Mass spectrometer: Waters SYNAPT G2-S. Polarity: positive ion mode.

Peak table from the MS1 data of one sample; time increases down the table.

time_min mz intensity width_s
15.74 326.965 4.2e3 61
15.74 775.618 3.8e3 21
15.74 839.651 3.7e3 24
15.74 431.085 3.2e3 83
15.74 343.015 3.0e3 132
15.74 209.010 2.1e3 41
15.74 489.053 2.1e3 137
15.74 806.723 1.7e3 25
15.74 801.650 1.5e3 24
15.74 792.704 1.5e3 33
15.74 777.617 1.0e3 17
15.82 789.633 7.7e3 20
15.82 820.733 4.4e3 25
15.82 794.720 3.7e3 33
15.82 283.049 3.6e3 132
15.82 768.703 2.4e3 25
15.82 400.983 2.2e3 90
15.82 846.757 1.7e3 24
15.82 780.702 1.5e3 29
15.82 827.704 1.4e3 17
15.82 813.691 1.3e3 20
15.82 832.739 1.2e3 29
15.82 577.125 1.1e3 124
15.82 495.438 1.0e3 37
15.82 521.458 9.9e2 29
15.82 825.693 9.6e2 42
15.82 818.724 9.4e2 37
15.82 563.071 7.2e2 103
15.82 224.062 6.3e2 58
15.88 822.751 7.5e3 29
15.88 808.736 4.8e3 24
15.88 782.720 4.2e3 24
15.88 834.755 3.3e3 20
15.88 575.502 2.1e3 29
15.88 550.488 1.4e3 29
15.88 297.046 1.4e3 139
15.88 535.469 1.3e3 24
15.88 208.032 1.3e3 75
15.88 265.019 1.2e3 80
15.88 847.751 1.1e3 32
